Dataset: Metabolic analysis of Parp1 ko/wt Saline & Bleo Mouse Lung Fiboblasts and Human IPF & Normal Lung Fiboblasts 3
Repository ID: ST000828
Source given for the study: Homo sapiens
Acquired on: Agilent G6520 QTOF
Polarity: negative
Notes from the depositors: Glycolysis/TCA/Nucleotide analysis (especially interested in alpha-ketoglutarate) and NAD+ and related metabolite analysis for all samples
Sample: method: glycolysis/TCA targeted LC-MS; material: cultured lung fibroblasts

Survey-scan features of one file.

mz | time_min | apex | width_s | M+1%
192.956 | 22.38 | 1.2e3 | 80 | -
325.016 | 22.38 | 7.6e2 | 103 | -
305.023 | 22.38 | 6.1e2 | 15 | -
281.249 | 22.39 | 8.0e2 | 7 | -
487.287 | 22.39 | 6.5e2 | 11 | -
129.089 | 22.39 | 5.7e2 | 10 | -
332.912 | 22.41 | 1.0e3 | 37 | -
978.977 | 22.41 | 5.7e2 | 67 | -
248.044 | 22.43 | 8.2e2 | 17 | -
281.245 | 22.43 | 8.1e2 | 7 | -
108.901 | 22.43 | 6.4e2 | 23 | -
143.106 | 22.44 | 8.5e2 | 24 | -
996.284 | 22.44 | 6.9e2 | 8 | -
270.933 | 22.46 | 9.4e2 | 22 | -
260.917 | 22.46 | 5.8e2 | 24 | -
959.977 | 22.48 | 1.0e3 | 30 | -
755.983 | 22.48 | 9.6e2 | 194 | -
338.993 | 22.49 | 1.2e3 | 6 | -
306.854 | 22.49 | 7.3e2 | 39 | -
233.923 | 22.51 | 1.2e3 | 75 | -
176.044 | 22.51 | 1.0e3 | 43 | -
248.884 | 22.51 | 7.8e2 | 15 | -
152.940 | 22.53 | 7.8e2 | 29 | -
168.910 | 22.53 | 6.6e2 | 17 | -
292.893 | 22.54 | 1.2e3 | 28 | -
335.899 | 22.54 | 6.0e2 | 17 | -
284.267 | 22.58 | 7.9e2 | 47 | -
1079.996 | 22.59 | 6.5e2 | 5 | -
214.913 | 22.59 | 5.8e2 | 44 | -
331.918 | 22.64 | 6.3e2 | 22 | -
193.052 | 22.68 | 9.4e2 | 52 | -
176.984 | 22.68 | 7.2e2 | 10 | -
325.012 | 22.68 | 5.7e2 | 10 | -
299.004 | 22.68 | 5.7e2 | 26 | -
156.988 | 22.69 | 1.1e3 | 35 | -
270.881 | 22.69 | 7.2e2 | 27 | -
256.235 | 22.71 | 1.3e3 | 109 | -
581.937 | 22.71 | 1.1e3 | 17 | -
597.894 | 22.71 | 9.1e2 | 17 | -
337.896 | 22.71 | 5.8e2 | 13 | -
116.967 | 22.73 | 1.2e3 | 56 | -
157.121 | 22.73 | 1.1e3 | 22 | -
173.077 | 22.73 | 6.1e2 | 19 | -
197.042 | 22.73 | 5.6e2 | 14 | -
1080.010 | 22.74 | 6.2e2 | 20 | -
211.928 | 22.74 | 5.8e2 | 36 | -
134.893 | 22.76 | 8.8e2 | 47 | -
248.887 | 22.76 | 7.1e2 | 26 | -
560.942 | 22.76 | 6.2e2 | 10 | -
1005.971 | 22.78 | 9.5e2 | 121 | -
332.914 | 22.78 | 9.0e2 | 14 | -
523.985 | 22.78 | 6.2e2 | 16 | -
479.968 | 22.78 | 5.7e2 | 11 | -
1007.990 | 22.79 | 6.2e2 | 23 | -
155.944 | 22.84 | 1.3e3 | 13 | -
1031.010 | 22.84 | 1.2e3 | 8 | -
755.978 | 22.84 | 6.2e2 | 10 | -
260.918 | 22.86 | 6.9e2 | 20 | -
255.823 | 22.91 | 5.7e2 | 12 | -
157.120 | 22.93 | 7.9e2 | 9 | -
292.889 | 22.94 | 1.1e3 | 25 | -
299.006 | 22.96 | 6.2e2 | 9 | -
248.972 | 22.98 | 1.1e3 | 8 | -
285.099 | 22.99 | 1.1e3 | 63 | -
152.936 | 23.01 | 9.6e2 | 13 | -
246.889 | 23.04 | 1.1e3 | 45 | -
284.266 | 23.04 | 7.6e2 | 33 | -
274.050 | 23.04 | 6.1e2 | 20 | -
298.999 | 23.09 | 5.7e2 | 12 | -
338.988 | 23.11 | 1.1e3 | 12 | -
364.887 | 23.11 | 6.1e2 | 15 | -
143.109 | 23.13 | 7.6e2 | 10 | -
306.078 | 23.14 | 8.9e2 | 7 | -
192.902 | 23.14 | 8.0e2 | 96 | -
208.071 | 23.14 | 6.7e2 | 25 | -
168.910 | 23.16 | 7.0e2 | 29 | -
212.921 | 23.16 | 5.7e2 | 23 | -
1177.232 | 23.16 | 5.6e2 | 19 | -
896.015 | 23.18 | 1.6e3 | 321 | -
581.954 | 23.18 | 6.8e2 | 19 | -
194.941 | 23.18 | 5.7e2 | 9 | -
285.101 | 23.19 | 9.9e2 | 7 | -
337.896 | 23.19 | 5.8e2 | 33 | -
331.915 | 23.21 | 7.0e2 | 43 | -
989.030 | 23.21 | 6.0e2 | 11 | -
306.075 | 23.23 | 1.3e3 | 66 | -
281.247 | 23.23 | 7.4e2 | 45 | -
248.970 | 23.26 | 1.0e3 | 22 | -
1080.008 | 23.26 | 6.3e2 | 25 | -
234.923 | 23.28 | 9.6e2 | 12 | -
264.953 | 23.28 | 7.5e2 | 6 | -
287.909 | 23.28 | 5.9e2 | 33 | -
230.914 | 23.28 | 5.7e2 | 36 | -
281.243 | 23.31 | 6.3e2 | 7 | -
257.924 | 23.33 | 1.1e3 | 87 | -
209.936 | 23.33 | 8.9e2 | 19 | -
1010.023 | 23.33 | 6.1e2 | 49 | -
257.819 | 23.33 | 5.9e2 | 39 | -
176.982 | 23.34 | 8.9e2 | 11 | -
208.067 | 23.34 | 6.1e2 | 11 | -
264.948 | 23.36 | 8.2e2 | 10 | -
299.008 | 23.36 | 6.4e2 | 8 | -
959.979 | 23.38 | 1.2e3 | 72 | -
194.904 | 23.38 | 7.4e2 | 24 | -
248.043 | 23.38 | 6.8e2 | 9 | -
211.927 | 23.39 | 6.3e2 | 28 | -
156.987 | 23.41 | 7.2e2 | 19 | -
208.071 | 23.41 | 6.7e2 | 13 | -
306.856 | 23.41 | 6.5e2 | 28 | -
192.901 | 23.43 | 8.5e2 | 65 | -
193.055 | 23.43 | 8.4e2 | 19 | -
263.047 | 23.43 | 6.2e2 | 7 | -
299.003 | 23.43 | 5.8e2 | 31 | -
150.945 | 23.43 | 5.6e2 | 15 | -
116.971 | 23.44 | 7.6e2 | 7 | -
270.879 | 23.46 | 7.4e2 | 26 | -
755.991 | 23.46 | 5.8e2 | 9 | -
261.058 | 23.48 | 1.5e3 | 73 | -
119.135 | 23.48 | 1.3e3 | 17 | -
157.122 | 23.48 | 1.1e3 | 45 | -
168.914 | 23.48 | 6.8e2 | 5 | -
255.819 | 23.49 | 5.8e2 | 10 | -
234.920 | 23.51 | 9.0e2 | 11 | -
984.006 | 23.53 | 1.2e3 | 40 | -
121.031 | 23.53 | 6.7e2 | 7 | -
246.889 | 23.56 | 1.2e3 | 62 | -
176.044 | 23.61 | 1.0e3 | 54 | -
192.955 | 23.61 | 9.9e2 | 10 | -
186.973 | 23.61 | 6.9e2 | 41 | -
581.950 | 23.61 | 6.4e2 | 19 | -
1007.998 | 23.64 | 6.4e2 | 65 | -
248.886 | 23.64 | 6.2e2 | 6 | -
487.287 | 23.66 | 6.5e2 | 42 | -
134.893 | 23.66 | 6.2e2 | 12 | -
287.909 | 23.68 | 5.8e2 | 8 | -
270.930 | 23.74 | 7.5e2 | 22 | -
310.901 | 23.74 | 7.4e2 | 60 | -
261.057 | 23.76 | 1.3e3 | 25 | -
1080.007 | 23.76 | 7.4e2 | 73 | -
313.906 | 23.78 | 6.2e2 | 10 | -
909.050 | 23.79 | 6.4e2 | 29 | -
211.927 | 23.79 | 5.8e2 | 17 | -
115.075 | 23.81 | 5.8e2 | 58 | -
209.932 | 23.83 | 1.1e3 | 7 | -
983.280 | 23.83 | 5.7e2 | 8 | -
288.909 | 23.84 | 1.5e3 | 28 | -
1005.967 | 23.84 | 7.9e2 | 116 | -
311.906 | 23.84 | 6.2e2 | 25 | -
260.919 | 23.86 | 8.0e2 | 47 | -
287.912 | 23.86 | 5.9e2 | 17 | -
332.917 | 23.88 | 9.2e2 | 12 | -
132.936 | 23.91 | 1.1e3 | 54 | -
276.930 | 23.91 | 8.6e2 | 52 | -
227.199 | 23.93 | 5.7e2 | 7 | -
119.136 | 23.94 | 1.1e3 | 6 | -
208.072 | 23.94 | 7.5e2 | 17 | -
335.900 | 23.94 | 7.4e2 | 39 | -
234.921 | 23.96 | 1.2e3 | 38 | -
176.983 | 23.98 | 6.6e2 | 8 | -
256.237 | 23.99 | 7.9e2 | 17 | -
257.818 | 23.99 | 6.7e2 | 30 | -
285.099 | 24.01 | 1.3e3 | 47 | -
281.246 | 24.01 | 5.7e2 | 33 | -
116.968 | 24.03 | 9.3e2 | 85 | -
299.003 | 24.03 | 8.3e2 | 25 | -
1010.021 | 24.03 | 7.3e2 | 53 | -
313.906 | 24.03 | 6.2e2 | 35 | -
287.909 | 24.03 | 5.8e2 | 7 | -
191.018 | 24.04 | 9.4e2 | 73 | -
156.989 | 24.06 | 6.9e2 | 5 | -
233.923 | 24.08 | 1.2e3 | 76 | -
1034.989 | 24.08 | 7.1e2 | 131 | -
338.987 | 24.08 | 7.1e2 | 10 | -
325.017 | 24.09 | 7.6e2 | 42 | -
152.938 | 24.09 | 7.5e2 | 69 | -
192.956 | 24.11 | 1.4e3 | 23 | -
288.910 | 24.11 | 1.2e3 | 9 | -
256.234 | 24.11 | 1.1e3 | 25 | -
259.920 | 24.11 | 9.0e2 | 71 | -
909.055 | 24.13 | 6.3e2 | 35 | -
121.030 | 24.13 | 5.8e2 | 15 | -
364.887 | 24.14 | 6.9e2 | 67 | -
171.102 | 24.14 | 5.7e2 | 6 | -
263.049 | 24.16 | 7.8e2 | 31 | -
194.902 | 24.16 | 6.4e2 | 14 | -
984.004 | 24.18 | 1.3e3 | 26 | -
292.890 | 24.18 | 1.2e3 | 64 | -
192.958 | 24.18 | 7.3e2 | 12 | -
156.988 | 24.18 | 6.0e2 | 9 | -
287.913 | 24.18 | 6.0e2 | 7 | -
270.933 | 24.19 | 8.6e2 | 11 | -
208.068 | 24.21 | 7.2e2 | 7 | -
1007.999 | 24.21 | 7.2e2 | 55 | -
487.289 | 24.21 | 6.1e2 | 41 | -
306.073 | 24.23 | 9.9e2 | 15 | -
882.022 | 24.23 | 7.0e2 | 87 | -
176.981 | 24.23 | 6.4e2 | 22 | -
338.896 | 24.23 | 6.1e2 | 18 | -
214.914 | 24.26 | 5.8e2 | 35 | -
156.944 | 24.28 | 1.3e3 | 190 | -
983.993 | 24.28 | 1.1e3 | 6 | -
248.971 | 24.28 | 1.0e3 | 33 | -
978.981 | 24.28 | 6.8e2 | 21 | -
248.973 | 24.29 | 8.1e2 | 10 | -
248.885 | 24.29 | 7.2e2 | 9 | -
281.251 | 24.29 | 6.1e2 | 24 | -
396.865 | 24.29 | 5.7e2 | 31 | -
338.993 | 24.31 | 7.1e2 | 17 | -
186.972 | 24.31 | 6.4e2 | 33 | -
208.072 | 24.33 | 7.4e2 | 10 | -
755.983 | 24.36 | 1.0e3 | 121 | -
155.946 | 24.38 | 1.4e3 | 156 | -
331.915 | 24.38 | 7.5e2 | 51 | -
287.911 | 24.38 | 7.4e2 | 16 | -
134.894 | 24.38 | 6.4e2 | 40 | -
176.044 | 24.39 | 1.1e3 | 27 | -
337.896 | 24.39 | 7.1e2 | 12 | -
581.953 | 24.39 | 6.0e2 | 14 | -
299.004 | 24.39 | 6.0e2 | 30 | -
285.098 | 24.41 | 1.2e3 | 33 | -
311.912 | 24.41 | 5.8e2 | 13 | -
186.968 | 24.43 | 6.3e2 | 8 | -
230.913 | 24.43 | 5.5e2 | 7 | -
284.266 | 24.46 | 7.4e2 | 65 | -
132.934 | 24.48 | 7.0e2 | 6 | -
193.054 | 24.51 | 1.1e3 | 29 | -
256.238 | 24.51 | 1.0e3 | 9 | -
260.919 | 24.51 | 8.4e2 | 8 | -
276.930 | 24.53 | 7.5e2 | 31 | -
364.885 | 24.56 | 7.0e2 | 21 | -
121.030 | 24.56 | 6.5e2 | 7 | -
807.985 | 24.58 | 1.5e3 | 13 | -
261.059 | 24.58 | 1.4e3 | 12 | -
989.021 | 24.58 | 6.6e2 | 11 | -
693.974 | 24.58 | 5.8e2 | 32 | -
292.891 | 24.59 | 1.3e3 | 27 | -
246.890 | 24.59 | 7.7e2 | 9 | -
856.979 | 24.59 | 7.0e2 | 181 | -
132.937 | 24.61 | 9.7e2 | 33 | -
143.106 | 24.61 | 7.6e2 | 47 | -
284.270 | 24.61 | 6.0e2 | 17 | -
248.888 | 24.61 | 5.7e2 | 16 | -
209.934 | 24.63 | 1.2e3 | 118 | -
194.940 | 24.63 | 6.1e2 | 8 | -
310.900 | 24.64 | 7.6e2 | 32 | -
270.883 | 24.64 | 6.0e2 | 9 | -
186.973 | 24.64 | 5.9e2 | 13 | -
314.906 | 24.66 | 1.1e3 | 144 | -
248.043 | 24.66 | 5.6e2 | 35 | -
256.235 | 24.73 | 8.3e2 | 15 | -
329.921 | 24.73 | 7.2e2 | 73 | -
176.985 | 24.73 | 6.2e2 | 18 | -
287.911 | 24.74 | 6.5e2 | 40 | -
292.890 | 24.76 | 1.4e3 | 104 | -
246.887 | 24.76 | 8.6e2 | 10 | -
364.890 | 24.76 | 8.0e2 | 14 | -
173.077 | 24.76 | 6.4e2 | 43 | -
192.901 | 24.76 | 6.0e2 | 20 | -
270.880 | 24.78 | 6.0e2 | 14 | -
259.921 | 24.79 | 8.3e2 | 42 | -
313.908 | 24.79 | 7.6e2 | 36 | -
255.821 | 24.79 | 6.0e2 | 11 | -
337.898 | 24.81 | 7.4e2 | 45 | -
1034.989 | 24.81 | 6.9e2 | 13 | -
194.903 | 24.81 | 6.8e2 | 24 | -
332.912 | 24.83 | 1.2e3 | 10 | -
211.929 | 24.83 | 6.0e2 | 9 | -
94.980 | 24.84 | 7.2e2 | 19 | -
299.003 | 24.84 | 6.0e2 | 11 | -
208.068 | 24.84 | 5.8e2 | 9 | -
230.916 | 24.86 | 6.4e2 | 26 | -
186.976 | 24.86 | 6.0e2 | 10 | -
241.216 | 24.88 | 6.3e2 | 55 | -
306.076 | 24.89 | 1.1e3 | 47 | -
259.918 | 24.93 | 9.3e2 | 13 | -
256.238 | 24.93 | 8.8e2 | 9 | -
338.893 | 24.94 | 6.3e2 | 10 | -
143.107 | 24.96 | 5.6e2 | 23 | -
284.265 | 24.98 | 8.4e2 | 39 | -
1007.996 | 24.98 | 7.4e2 | 74 | -
978.980 | 24.98 | 6.4e2 | 18 | -
209.931 | 24.99 | 1.1e3 | 9 | -
256.235 | 24.99 | 9.8e2 | 52 | -
246.889 | 24.99 | 7.3e2 | 36 | -
214.915 | 24.99 | 5.8e2 | 9 | -
234.920 | 25.03 | 1.3e3 | 59 | -
276.932 | 25.03 | 7.0e2 | 29 | -
325.017 | 25.04 | 5.5e2 | 23 | -
332.912 | 25.06 | 8.7e2 | 6 | -
1010.017 | 25.06 | 6.0e2 | 27 | -
177.040 | 25.06 | 5.7e2 | 11 | -
285.099 | 25.08 | 1.2e3 | 31 | -
292.893 | 25.09 | 1.0e3 | 9 | -
331.917 | 25.09 | 8.0e2 | 20 | -
364.888 | 25.11 | 8.1e2 | 23 | -
287.909 | 25.13 | 9.0e2 | 11 | -
121.031 | 25.14 | 6.3e2 | 6 | -
152.937 | 25.16 | 6.9e2 | 14 | -
281.246 | 25.16 | 6.0e2 | 9 | -
335.901 | 25.18 | 8.4e2 | 68 | -
191.017 | 25.18 | 8.1e2 | 9 | -
260.915 | 25.18 | 6.8e2 | 13 | -
305.017 | 25.18 | 5.6e2 | 10 | -
306.073 | 25.19 | 1.0e3 | 42 | -
299.004 | 25.19 | 6.5e2 | 13 | -
194.904 | 25.21 | 7.4e2 | 35 | -
143.105 | 25.23 | 7.2e2 | 7 | -
192.902 | 25.23 | 6.3e2 | 44 | -
260.921 | 25.23 | 5.8e2 | 11 | -
332.914 | 25.24 | 1.1e3 | 52 | -
257.818 | 25.24 | 6.1e2 | 24 | -
248.041 | 25.24 | 5.8e2 | 11 | -
338.988 | 25.26 | 6.6e2 | 18 | -
288.908 | 25.29 | 1.6e3 | 91 | -
856.979 | 25.31 | 6.6e2 | 46 | -
209.065 | 25.31 | 5.7e2 | 8 | -
261.057 | 25.33 | 1.4e3 | 50 | -
116.968 | 25.33 | 9.2e2 | 30 | -
208.070 | 25.33 | 7.6e2 | 73 | -
260.918 | 25.33 | 5.6e2 | 12 | -
233.923 | 25.34 | 1.2e3 | 98 | -
857.975 | 25.34 | 1.1e3 | 145 | -
299.004 | 25.34 | 6.8e2 | 18 | -
276.929 | 25.38 | 7.8e2 | 10 | -
284.267 | 25.38 | 7.4e2 | 50 | -
329.918 | 25.38 | 6.8e2 | 15 | -
121.031 | 25.39 | 6.8e2 | 11 | -
311.908 | 25.41 | 8.3e2 | 27 | -
171.137 | 25.43 | 9.1e2 | 11 | -
186.974 | 25.46 | 7.7e2 | 19 | -
270.932 | 25.46 | 6.0e2 | 11 | -
338.895 | 25.46 | 5.8e2 | 9 | -
984.003 | 25.48 | 1.2e3 | 66 | -
177.037 | 25.48 | 7.0e2 | 6 | -
115.075 | 25.48 | 6.5e2 | 65 | -
248.044 | 25.48 | 5.9e2 | 24 | -
214.913 | 25.53 | 7.0e2 | 14 | -
325.014 | 25.53 | 6.2e2 | 23 | -
331.914 | 25.54 | 6.9e2 | 6 | -
246.886 | 25.54 | 6.7e2 | 5 | -
263.053 | 25.54 | 6.3e2 | 9 | -
260.922 | 25.54 | 5.7e2 | 10 | -
281.247 | 25.54 | 5.6e2 | 31 | -
234.922 | 25.58 | 1.1e3 | 39 | -
176.044 | 25.59 | 1.2e3 | 37 | -
310.901 | 25.59 | 9.3e2 | 9 | -
270.932 | 25.59 | 6.5e2 | 7 | -
338.894 | 25.59 | 5.6e2 | 7 | -
212.924 | 25.61 | 6.0e2 | 26 | -
292.893 | 25.63 | 1.2e3 | 9 | -
260.916 | 25.63 | 7.5e2 | 11 | -
208.070 | 25.64 | 7.3e2 | 32 | -
978.977 | 25.64 | 6.8e2 | 50 | -
989.003 | 25.64 | 6.5e2 | 6 | -
940.009 | 25.64 | 6.1e2 | 16 | -
982.413 | 25.66 | 6.5e2 | 16 | -
230.913 | 25.66 | 6.0e2 | 29 | -
191.020 | 25.68 | 1.1e3 | 9 | -
306.077 | 25.68 | 8.5e2 | 11 | -
396.861 | 25.68 | 5.7e2 | 7 | -
177.040 | 25.69 | 6.0e2 | 34 | -
259.921 | 25.71 | 1.0e3 | 27 | -
276.932 | 25.71 | 8.7e2 | 25 | -
909.053 | 25.73 | 5.9e2 | 28 | -
211.929 | 25.73 | 5.5e2 | 16 | -
310.902 | 25.79 | 8.4e2 | 29 | -
214.912 | 25.79 | 6.7e2 | 47 | -
337.897 | 25.79 | 6.5e2 | 72 | -
299.002 | 25.81 | 7.1e2 | 13 | -
191.018 | 25.83 | 9.1e2 | 15 | -
143.106 | 25.83 | 6.9e2 | 45 | -
882.022 | 25.84 | 6.4e2 | 58 | -
270.933 | 25.84 | 6.2e2 | 20 | -
1034.989 | 25.88 | 1.1e3 | 13 | -
276.929 | 25.89 | 6.8e2 | 7 | -
959.978 | 25.91 | 1.4e3 | 118 | -
311.907 | 25.91 | 8.2e2 | 22 | -
305.022 | 25.91 | 6.5e2 | 29 | -
364.885 | 25.91 | 6.0e2 | 27 | -
270.879 | 25.91 | 5.8e2 | 9 | -
233.924 | 25.93 | 1.3e3 | 13 | -
396.864 | 25.93 | 6.4e2 | 19 | -
329.921 | 25.93 | 6.1e2 | 66 | -
331.917 | 25.94 | 6.8e2 | 45 | -
285.097 | 25.96 | 1.3e3 | 12 | -
313.909 | 25.96 | 7.1e2 | 48 | -
287.906 | 25.96 | 6.4e2 | 11 | -
234.921 | 25.99 | 1.2e3 | 57 | -
314.905 | 25.99 | 1.0e3 | 32 | -
260.921 | 25.99 | 5.6e2 | 13 | -
332.917 | 26.01 | 1.1e3 | 7 | -
856.982 | 26.01 | 6.8e2 | 19 | -
984.012 | 26.03 | 1.2e3 | 24 | -
299.005 | 26.03 | 8.1e2 | 13 | -
248.043 | 26.03 | 6.4e2 | 11 | -
882.020 | 26.03 | 6.0e2 | 15 | -
116.969 | 26.04 | 8.0e2 | 22 | -
194.905 | 26.06 | 7.3e2 | 33 | -
176.980 | 26.06 | 6.5e2 | 15 | -
281.248 | 26.06 | 5.9e2 | 15 | -
